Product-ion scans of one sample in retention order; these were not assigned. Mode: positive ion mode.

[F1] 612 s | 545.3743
```text
113.055:36
163.073:41
166.044:37
166.976:48
174.029:42
194.121:71
213.062:49
224.137:58
227.129:41
242.929:36
249.187:45
265.104:45
270.986:39
277.219:43
295.155:40
297.114:43
299.104:39
303.124:46
347.270:42
357.149:38
359.874:39
377.147:49
397.240:45
419.246:100
461.208:36
463.394:37
481.258:84
489.248:36
497.339:89
510.332:38
511.866:43
526.372:43
529.385:54
542.833:40
543.317:46
543.401:72
```

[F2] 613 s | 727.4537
```text
124.080:7
186.063:7
212.137:7
217.105:14
235.135:7
257.120:7
272.078:9
304.918:7
331.194:7
345.219:8
357.273:8
392.928:9
393.406:8
429.235:7
444.400:11
452.322:8
472.348:12
485.242:7
487.221:8
513.317:8
523.590:7
531.443:8
535.258:7
578.303:7
586.250:7
589.314:7
600.401:8
621.324:8
643.303:8
659.465:9
724.382:9
724.462:9
724.666:8
725.509:10
725.808:11
727.460:100
```

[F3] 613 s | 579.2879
```text
123.116:8
129.986:9
173.081:10
200.952:9
226.949:13
231.088:11
268.078:9
275.083:9
283.226:11
299.176:10
302.961:12
305.154:8
306.901:8
313.167:8
327.158:10
339.265:8
339.302:10
378.328:9
407.242:8
442.878:12
446.408:8
463.211:13
477.236:17
489.277:9
492.253:11
522.311:8
524.337:10
535.309:15
549.285:15
552.255:10
576.390:14
577.309:16
577.394:30
577.441:12
577.486:9
579.296:100
```

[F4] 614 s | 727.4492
```text
163.157:9
185.101:9
217.079:9
217.109:9
226.955:24
232.112:9
287.169:11
294.220:12
300.007:11
322.250:9
330.239:9
336.931:9
354.900:12
359.248:10
379.941:9
381.209:12
403.261:12
413.257:10
451.270:11
453.047:13
492.229:10
509.349:10
539.249:10
596.332:10
622.278:11
657.296:13
658.345:11
659.277:9
679.481:11
680.291:11
692.847:9
723.491:11
723.545:10
724.694:9
725.512:16
727.460:100
```

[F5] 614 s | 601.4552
```text
56.986:35
129.986:27
184.883:30
195.998:31
215.092:30
221.171:34
226.962:27
237.126:36
259.138:26
289.128:30
296.337:34
305.128:35
328.232:25
333.321:28
333.941:26
344.997:35
345.171:26
362.924:50
370.247:25
375.084:28
390.176:26
430.915:27
448.804:31
532.397:37
533.317:28
533.352:35
560.858:27
564.333:25
565.818:32
572.356:32
598.409:87
598.889:36
599.294:46
599.351:100
599.399:28
599.860:28
```

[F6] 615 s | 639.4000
```text
142.126:4
150.122:3
200.129:3
203.053:3
211.144:3
226.952:3
238.169:3
249.157:3
283.257:7
331.184:3
435.258:3
449.230:3
461.230:5
462.237:8
489.822:3
507.264:9
520.226:5
521.255:3
535.260:4
536.282:4
561.285:7
562.290:37
563.296:28
564.307:12
565.308:6
569.127:3
579.323:3
590.303:6
592.305:3
604.852:3
608.286:4
635.319:18
636.326:100
636.516:4
637.327:51
637.424:6
```

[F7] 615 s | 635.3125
```text
158.963:3
226.954:6
362.929:6
430.913:6
431.925:4
432.190:3
433.194:3
433.244:3
434.222:3
447.216:5
459.211:5
460.224:9
461.235:16
462.238:11
463.249:3
473.238:8
474.239:3
488.257:4
505.226:4
505.259:4
515.242:4
517.264:4
519.240:7
533.258:14
534.255:8
535.275:8
536.262:4
543.239:3
561.287:100
562.290:39
563.298:35
564.308:9
589.287:5
607.291:12
608.302:5
633.437:3
```

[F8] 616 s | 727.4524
```text
164.846:9
198.070:10
217.106:18
253.070:11
259.112:9
275.156:9
289.111:11
299.152:9
311.297:10
320.871:10
322.871:22
327.216:10
367.049:9
384.220:9
441.247:9
477.223:9
485.230:14
493.334:9
497.351:9
500.361:14
522.576:11
539.295:10
540.235:12
559.266:9
611.276:9
657.305:100
657.379:11
658.312:77
659.314:31
660.298:9
679.285:11
680.308:9
681.288:14
724.483:17
725.493:12
727.457:96
```

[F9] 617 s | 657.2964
```text
484.214:1
539.243:1
585.281:2
586.285:1
657.306:100
```

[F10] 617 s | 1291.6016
```text
657.305:100
658.306:46
659.313:11
660.312:2
1291.618:7
```

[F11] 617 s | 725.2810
```text
133.104:6
149.134:7
209.118:6
236.966:6
247.146:5
267.117:6
289.104:5
329.234:5
387.197:6
419.229:6
453.160:6
460.353:6
515.284:7
518.125:6
521.874:5
526.198:5
563.424:7
585.287:5
587.523:6
622.426:5
656.259:5
657.304:100
658.307:65
659.318:23
679.285:13
680.289:15
680.476:8
681.284:7
686.527:7
694.507:7
697.287:14
721.468:9
722.504:9
723.444:6
723.477:8
723.529:8
```

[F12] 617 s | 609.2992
```text
107.065:5
150.126:7
150.982:5
158.961:4
171.033:5
283.264:5
324.090:6
379.211:5
404.256:4
421.242:6
422.213:5
449.232:8
464.281:4
476.217:6
478.228:7
489.232:8
503.233:13
504.246:5
521.291:5
534.300:5
536.271:5
549.280:12
550.287:13
563.273:7
565.332:6
566.328:5
566.835:5
577.281:52
577.350:7
578.286:24
581.307:10
583.314:4
590.570:4
606.402:9
606.466:4
609.307:100
```

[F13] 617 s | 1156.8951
```text
226.951:2
430.924:2
500.293:2
523.412:3
525.354:4
527.362:3
551.839:2
560.207:2
635.324:100
635.537:2
636.322:38
637.329:11
652.339:2
657.303:19
658.304:14
659.300:2
673.261:2
679.299:3
718.219:2
```

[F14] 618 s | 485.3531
```text
120.083:97
129.991:44
133.081:38
189.053:40
197.972:35
199.122:53
208.061:63
219.127:54
225.092:35
231.042:42
257.206:35
282.095:37
304.216:42
321.220:45
339.218:38
345.090:38
349.183:40
358.158:45
375.207:37
375.246:34
382.311:42
412.246:58
417.428:55
425.520:42
426.329:35
443.230:39
443.261:41
452.797:43
453.780:35
467.370:37
480.445:38
482.267:53
483.184:38
483.270:100
483.351:57
483.379:81
```

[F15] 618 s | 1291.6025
```text
226.956:6
286.074:3
345.023:3
379.906:3
387.221:5
419.181:3
486.383:3
511.102:3
523.594:3
566.879:3
599.236:3
599.255:3
599.268:6
613.344:3
630.451:6
635.319:6
636.322:7
638.352:3
653.305:3
655.445:5
655.791:3
656.515:3
657.117:3
657.307:100
657.472:5
658.308:77
658.424:3
659.312:13
660.304:3
687.306:3
699.337:4
709.892:3
781.277:3
899.457:3
966.794:3
1291.612:12
```

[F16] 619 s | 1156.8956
```text
163.971:5
226.952:4
265.105:4
360.048:4
375.265:4
376.874:5
441.155:4
524.834:5
531.256:4
561.275:4
599.272:4
602.285:4
602.866:5
603.292:5
618.713:5
630.316:5
635.162:4
635.324:100
636.330:46
636.673:4
637.335:10
638.337:4
651.317:5
657.308:11
658.313:7
667.311:7
673.303:4
687.309:10
688.328:6
689.293:33
690.294:37
691.296:16
713.226:5
1099.783:5
1152.676:8
1152.777:4
```

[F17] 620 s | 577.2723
```text
155.085:8
158.969:7
173.088:7
209.093:7
236.015:7
268.221:7
276.167:7
284.856:8
293.302:7
297.111:9
299.190:7
304.077:8
406.219:9
420.221:13
422.260:8
445.185:8
447.237:9
452.238:7
455.197:8
461.200:10
476.216:9
477.218:9
488.221:9
503.246:56
504.249:16
521.250:10
521.290:7
541.061:7
549.286:46
550.286:14
558.922:8
574.436:9
574.748:8
575.274:9
575.392:11
577.280:100
```

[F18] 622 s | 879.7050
```text
133.083:7
187.085:8
217.105:33
229.164:9
344.191:8
364.201:8
405.100:8
405.136:8
413.107:8
416.243:8
417.343:8
421.293:12
448.255:9
451.356:100
452.361:29
453.355:25
457.845:7
461.173:7
461.476:8
469.373:30
470.375:11
485.363:17
486.360:9
487.375:8
523.612:8
541.223:8
605.894:7
618.272:7
619.292:7
632.386:10
657.305:7
683.256:7
687.320:35
743.929:10
815.512:19
879.709:21
```

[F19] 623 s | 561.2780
```text
433.203:26
434.247:15
435.254:70
436.256:31
445.209:6
447.220:54
448.225:19
449.217:6
460.225:8
461.232:33
462.244:11
463.244:10
472.226:5
473.231:11
474.243:17
475.246:15
477.230:11
489.268:9
504.252:9
505.260:14
506.232:8
507.274:26
508.272:7
515.244:5
517.258:23
518.271:7
519.233:5
532.251:11
533.256:62
534.263:46
535.271:70
535.304:100
536.302:28
537.304:12
548.281:8
559.406:6
```

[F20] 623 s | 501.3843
```text
158.963:21
186.887:14
200.112:16
201.099:24
226.953:100
231.043:14
248.096:16
249.106:18
252.881:17
275.116:16
293.166:21
326.309:14
345.201:18
362.931:15
363.929:18
376.264:14
409.097:20
419.348:14
430.916:19
432.341:17
435.323:14
437.233:23
444.116:23
458.941:24
459.432:20
460.200:20
464.784:17
468.361:17
470.340:17
476.958:15
477.293:14
486.849:15
499.253:14
499.282:14
499.342:24
499.435:33
```

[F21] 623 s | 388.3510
```text
105.070:100
120.081:32
121.071:30
122.098:29
133.089:34
137.071:26
149.025:22
187.058:32
227.082:25
248.030:22
252.885:20
263.206:31
284.289:25
319.226:24
371.228:32
385.290:33
386.239:26
386.296:20
```

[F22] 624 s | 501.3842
```text
150.093:39
188.056:42
209.159:46
226.952:100
230.039:39
238.083:28
249.113:35
277.094:37
290.172:29
325.210:28
354.942:29
367.327:33
374.726:28
375.250:28
377.304:28
433.195:29
435.331:30
436.336:36
437.232:77
455.316:31
487.326:31
492.283:37
498.209:35
498.246:28
499.293:65
499.369:53
```

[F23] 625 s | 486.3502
```text
125.131:7
189.050:6
207.912:6
208.059:93
209.063:20
226.066:5
271.150:6
315.179:5
317.089:8
319.150:6
334.164:6
440.261:5
442.450:3
447.252:5
453.793:5
471.886:6
483.346:6
484.279:5
486.356:100
```

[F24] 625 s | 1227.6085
```text
562.290:4
563.303:100
564.306:37
565.308:10
566.315:2
585.284:3
586.283:2
591.295:2
633.308:13
634.309:9
665.335:62
666.337:30
667.342:5
668.340:2
687.319:8
688.315:4
```

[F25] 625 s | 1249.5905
```text
563.303:5
564.308:2
585.284:4
586.286:2
687.317:100
688.320:49
689.322:12
```

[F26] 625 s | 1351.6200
```text
465.145:2
563.304:5
585.285:11
586.285:8
657.299:3
687.317:100
688.319:43
688.413:3
689.322:12
705.323:2
791.245:2
792.275:2
```

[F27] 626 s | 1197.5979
```text
562.292:3
563.302:100
564.304:43
565.307:9
566.310:2
585.282:2
586.288:3
635.323:61
636.326:25
637.333:7
687.311:5
688.313:3
```

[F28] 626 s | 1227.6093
```text
376.214:2
402.222:3
426.933:3
433.223:3
535.299:3
543.304:2
559.274:4
562.300:3
563.165:3
563.303:100
563.456:3
564.306:46
565.311:8
566.310:3
585.282:18
586.288:6
591.296:5
607.265:3
616.655:2
633.304:19
634.310:6
635.322:4
636.323:5
641.145:2
657.297:7
663.319:4
664.320:6
665.332:63
666.335:26
667.335:9
668.348:3
670.257:3
670.381:2
687.309:10
750.512:2
827.568:3
```

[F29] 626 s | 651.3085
```text
435.219:9
449.234:6
450.238:6
463.215:8
464.215:6
477.228:17
478.238:8
479.242:8
503.239:5
515.256:4
549.251:14
550.251:9
550.305:6
551.254:4
552.250:4
557.258:4
561.287:14
562.290:6
563.270:4
563.286:6
564.275:6
565.274:6
577.288:5
578.288:100
578.350:6
579.293:40
580.297:9
585.281:64
586.287:30
587.292:5
607.267:13
608.270:4
623.287:8
624.285:5
649.365:4
649.440:5
```

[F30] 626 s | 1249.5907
```text
269.161:3
362.934:3
420.887:3
437.155:3
483.337:3
519.953:3
523.340:2
526.066:3
563.297:13
564.242:3
564.300:6
584.272:2
585.288:13
585.432:2
586.285:11
587.440:3
601.474:3
603.452:3
607.316:3
609.279:3
615.264:5
635.317:4
657.292:13
658.315:3
673.326:3
682.334:4
684.444:3
684.501:3
687.315:100
688.227:3
688.317:46
689.321:17
690.329:4
693.405:3
725.280:3
789.259:3
```

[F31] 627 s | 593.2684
```text
130.063:7
178.117:7
181.128:8
188.110:6
205.154:6
226.950:7
289.174:6
301.124:7
309.228:7
420.219:12
421.235:9
426.185:7
452.221:6
460.219:8
461.240:9
490.848:6
492.230:7
503.243:57
504.249:26
510.364:6
514.987:7
521.246:9
521.283:12
525.295:6
531.370:6
547.269:10
549.284:30
550.292:28
550.588:7
561.280:16
565.279:8
573.395:9
575.368:6
590.425:6
591.432:9
593.275:100
```

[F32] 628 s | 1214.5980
```text
226.956:4
362.923:5
373.228:4
557.404:4
562.294:6
563.302:100
563.992:4
564.307:31
565.310:10
585.280:45
586.284:36
587.301:11
607.266:7
608.264:4
616.250:4
621.905:4
647.869:4
649.476:5
651.317:56
652.322:27
653.275:8
653.318:6
654.308:5
655.449:4
657.307:43
658.117:3
658.309:9
659.323:3
687.303:3
688.341:4
695.343:5
696.354:4
703.291:5
724.490:4
748.228:6
1147.074:4
```

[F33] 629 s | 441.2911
```text
121.029:27
135.116:21
155.079:24
171.010:22
173.080:20
200.983:23
213.115:22
217.190:29
226.952:21
228.235:21
229.156:21
266.263:27
275.107:31
287.108:22
287.139:20
292.921:22
304.029:26
304.897:21
313.210:21
315.157:35
317.093:20
362.330:37
371.164:38
374.202:22
399.244:21
400.358:100
401.357:48
423.409:21
426.392:26
438.248:38
438.351:23
438.499:38
439.234:60
439.288:25
439.351:33
439.502:29
```

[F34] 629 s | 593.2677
```text
145.101:8
186.120:8
193.127:9
245.143:7
250.884:7
328.199:7
336.260:7
370.370:7
378.983:8
386.807:10
413.221:7
420.360:8
428.243:9
442.050:7
455.975:7
457.338:7
461.232:8
475.257:8
488.224:11
503.247:44
504.243:11
525.290:8
525.331:7
526.304:7
527.222:8
533.260:8
545.320:8
548.284:7
549.294:18
550.279:7
565.269:7
577.270:7
589.426:11
590.424:14
591.411:20
593.275:100
```

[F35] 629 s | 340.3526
```text
229.093:79
235.120:81
240.028:85
251.115:88
264.774:79
294.107:94
316.749:100
326.183:67
338.112:92
338.229:77
```

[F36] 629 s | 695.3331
```text
158.969:21
171.114:20
226.952:17
265.971:17
299.115:19
307.112:19
309.159:17
311.286:41
311.761:27
319.223:18
362.939:19
422.222:20
422.885:23
427.247:17
491.218:19
493.261:61
494.152:19
495.277:20
520.125:17
520.297:21
521.136:30
521.291:57
522.141:17
522.301:27
548.275:17
565.286:40
566.297:22
568.283:23
579.288:30
585.274:17
594.320:100
595.325:19
621.311:23
622.188:23
693.433:26
693.469:100
```

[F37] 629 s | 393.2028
```text
150.027:82
158.967:88
159.117:90
226.954:65
255.934:71
288.929:73
342.198:90
372.203:73
377.195:100
391.212:92
```

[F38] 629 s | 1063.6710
```text
133.031:9
149.054:8
201.048:9
226.953:16
318.960:8
319.219:7
337.805:8
362.929:9
381.024:7
400.914:8
449.319:8
450.193:9
459.859:8
466.781:13
498.515:8
501.393:100
502.393:32
522.598:11
523.618:8
556.916:8
585.285:33
586.285:11
587.336:8
592.290:8
624.276:8
643.287:9
647.394:13
657.315:15
660.740:10
670.392:10
687.309:17
688.329:10
689.295:10
703.312:13
708.764:8
1041.417:8
```

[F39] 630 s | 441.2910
```text
129.995:4
140.046:4
149.131:4
165.094:4
181.013:3
201.039:4
217.102:4
223.155:5
225.011:4
226.950:3
231.079:4
232.979:4
246.987:4
262.093:4
274.222:4
287.148:5
288.925:3
301.142:4
306.933:3
335.245:5
370.243:4
371.165:4
372.072:3
379.347:4
399.254:4
399.337:4
400.268:4
400.351:4
401.352:4
403.362:4
421.371:4
422.414:4
436.498:5
438.239:11
438.501:4
441.296:100
```

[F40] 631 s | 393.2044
```text
145.100:46
149.023:100
154.848:59
158.961:60
209.162:42
220.940:42
244.790:57
251.020:41
252.045:42
255.173:43
325.055:39
362.188:62
391.238:50
391.288:37
```

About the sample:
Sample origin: Cyanobacteria
MS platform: maXis
Preparation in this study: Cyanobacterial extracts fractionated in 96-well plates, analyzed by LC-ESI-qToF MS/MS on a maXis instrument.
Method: LC-ESI-qToF MS/MS, maXis
Study: Cyanobacteria
